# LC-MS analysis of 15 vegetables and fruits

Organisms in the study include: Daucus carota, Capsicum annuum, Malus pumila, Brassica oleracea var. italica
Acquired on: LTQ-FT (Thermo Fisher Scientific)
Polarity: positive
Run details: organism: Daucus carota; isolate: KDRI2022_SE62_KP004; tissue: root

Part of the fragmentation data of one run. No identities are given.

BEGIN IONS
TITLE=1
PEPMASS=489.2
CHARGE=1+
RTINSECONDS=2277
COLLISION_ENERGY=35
137.0 4
161.0 10
162.0 3
173.0 6
203.0 7
265.2 3
277.0 10
281.1 3
291.1 4
297.1 34
309.1 100
327.0 61
342.1 3
471.1 21
END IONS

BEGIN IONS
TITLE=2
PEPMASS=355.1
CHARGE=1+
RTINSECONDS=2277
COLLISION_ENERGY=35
144.9 3
146.0 3
162.9 84
163.9 100
338.4 10
347.7 2
END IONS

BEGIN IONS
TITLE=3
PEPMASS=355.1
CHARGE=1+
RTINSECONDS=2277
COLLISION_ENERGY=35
145.0 3
162.9 100
163.9 47
165.0 69
176.9 16
195.1 5
338.4 15
339.1 100
END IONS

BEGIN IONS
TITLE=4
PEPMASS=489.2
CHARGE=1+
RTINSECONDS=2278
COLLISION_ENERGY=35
161.1 13
162.1 7
203.2 9
278.2 10
297.0 10
298.1 29
309.1 34
310.2 100
327.0 15
328.1 69
399.4 7
408.0 11
449.0 17
472.1 9
END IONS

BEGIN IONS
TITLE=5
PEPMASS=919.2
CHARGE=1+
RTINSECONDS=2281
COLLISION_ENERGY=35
287.0 100
END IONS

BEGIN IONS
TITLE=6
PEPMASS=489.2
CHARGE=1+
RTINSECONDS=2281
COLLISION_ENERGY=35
136.9 11
161.0 13
173.1 3
185.0 4
202.9 5
234.0 4
277.1 10
281.1 4
297.0 29
309.2 100
311.1 4
323.3 3
327.0 90
471.0 8
END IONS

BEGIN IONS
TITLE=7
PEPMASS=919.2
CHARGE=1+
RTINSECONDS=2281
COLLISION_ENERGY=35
287.0 100
288.1 13
END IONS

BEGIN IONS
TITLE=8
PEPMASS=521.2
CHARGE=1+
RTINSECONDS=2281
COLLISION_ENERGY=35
161.0 65
162.9 37
204.3 31
257.7 31
311.2 100
323.0 42
355.1 27
360.2 44
457.3 28
485.1 39
487.2 39
503.2 67
504.3 92
512.1 31
END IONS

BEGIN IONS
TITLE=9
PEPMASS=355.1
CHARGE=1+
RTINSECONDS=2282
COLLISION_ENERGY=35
163.0 38
164.0 21
165.0 31
177.0 8
339.0 100
END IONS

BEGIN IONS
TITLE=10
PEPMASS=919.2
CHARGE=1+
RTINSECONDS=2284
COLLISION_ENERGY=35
287.0 100
END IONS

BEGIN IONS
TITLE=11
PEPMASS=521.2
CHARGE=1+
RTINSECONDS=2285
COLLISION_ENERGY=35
161.0 60
257.3 29
263.0 21
279.2 25
311.1 79
323.1 71
341.2 72
359.0 100
396.3 17
398.3 25
416.3 30
431.9 22
502.8 34
503.4 56
END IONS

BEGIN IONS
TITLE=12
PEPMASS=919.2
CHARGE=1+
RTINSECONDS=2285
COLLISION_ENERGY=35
287.0 100
288.0 13
END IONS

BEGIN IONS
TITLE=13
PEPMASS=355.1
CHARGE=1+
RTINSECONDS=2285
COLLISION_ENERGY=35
162.9 30
163.9 15
165.0 19
177.0 5
339.0 100
END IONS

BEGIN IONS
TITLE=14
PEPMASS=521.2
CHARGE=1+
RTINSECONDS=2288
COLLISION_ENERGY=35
160.8 51
163.0 21
186.8 20
217.3 14
291.0 28
311.2 47
321.1 14
323.1 93
341.1 70
359.0 47
382.3 30
416.3 17
467.0 18
503.2 100
END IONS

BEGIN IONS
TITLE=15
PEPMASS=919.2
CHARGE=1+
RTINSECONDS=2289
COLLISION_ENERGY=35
287.1 100
288.0 16
END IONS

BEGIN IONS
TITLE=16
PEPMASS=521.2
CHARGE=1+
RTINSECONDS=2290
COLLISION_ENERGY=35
161.9 34
162.9 57
309.1 35
312.1 100
324.1 43
342.0 60
342.9 36
359.8 61
391.5 27
408.3 34
432.2 29
438.2 28
477.3 28
503.9 38
END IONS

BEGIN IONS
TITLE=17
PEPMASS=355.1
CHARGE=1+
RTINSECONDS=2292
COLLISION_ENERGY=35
144.9 4
162.9 100
END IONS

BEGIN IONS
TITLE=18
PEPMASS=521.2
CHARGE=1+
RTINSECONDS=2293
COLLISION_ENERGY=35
164.1 27
278.9 27
283.5 26
311.6 100
312.4 25
323.5 61
332.1 33
341.2 41
342.1 96
344.1 30
360.0 95
484.4 31
486.2 42
512.9 58
END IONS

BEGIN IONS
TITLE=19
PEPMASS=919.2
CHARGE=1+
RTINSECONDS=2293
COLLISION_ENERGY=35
287.0 100
288.0 54
289.0 17
END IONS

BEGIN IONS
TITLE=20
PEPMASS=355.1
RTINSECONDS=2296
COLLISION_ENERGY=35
144.9 4
162.9 100
END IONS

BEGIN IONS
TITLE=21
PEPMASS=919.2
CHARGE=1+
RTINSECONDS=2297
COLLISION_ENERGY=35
287.0 100
288.1 46
289.1 18
END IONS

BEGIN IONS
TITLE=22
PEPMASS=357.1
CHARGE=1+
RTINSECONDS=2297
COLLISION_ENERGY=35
162.7 3
164.0 8
165.8 3
183.2 3
212.1 5
219.2 3
246.3 3
309.2 2
315.3 3
317.8 4
340.1 100
341.0 3
343.3 3
349.2 8
END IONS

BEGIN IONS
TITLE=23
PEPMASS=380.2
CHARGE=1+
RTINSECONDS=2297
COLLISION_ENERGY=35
123.0 19
137.2 4
155.0 52
182.9 27
200.8 100
272.2 5
320.0 5
333.6 9
335.1 6
339.9 4
343.9 4
362.1 48
362.8 31
370.8 10
END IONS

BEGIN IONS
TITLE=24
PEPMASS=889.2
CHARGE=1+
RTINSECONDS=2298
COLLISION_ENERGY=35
287.0 100
433.2 6
END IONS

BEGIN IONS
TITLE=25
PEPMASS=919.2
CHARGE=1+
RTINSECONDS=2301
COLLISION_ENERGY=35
287.0 100
288.0 52
289.0 14
END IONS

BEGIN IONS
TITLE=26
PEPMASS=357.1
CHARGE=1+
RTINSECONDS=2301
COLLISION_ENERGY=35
146.0 4
163.1 4
163.9 3
165.0 3
165.9 5
178.0 9
195.9 4
212.0 11
285.0 3
312.0 3
322.2 6
340.1 100
348.7 6
349.6 9
END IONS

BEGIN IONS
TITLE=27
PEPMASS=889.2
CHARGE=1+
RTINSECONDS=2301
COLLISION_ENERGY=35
287.1 100
433.2 3
END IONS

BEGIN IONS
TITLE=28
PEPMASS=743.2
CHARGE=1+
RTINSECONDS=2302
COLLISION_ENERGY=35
287.1 15
449.1 100
END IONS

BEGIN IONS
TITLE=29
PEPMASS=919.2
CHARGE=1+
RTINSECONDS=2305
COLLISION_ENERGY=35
287.0 100
463.2 2
END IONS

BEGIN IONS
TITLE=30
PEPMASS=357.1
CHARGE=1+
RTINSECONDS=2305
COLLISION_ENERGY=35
145.0 3
162.9 9
164.0 4
165.0 4
177.0 70
195.0 7
338.5 16
339.1 100
END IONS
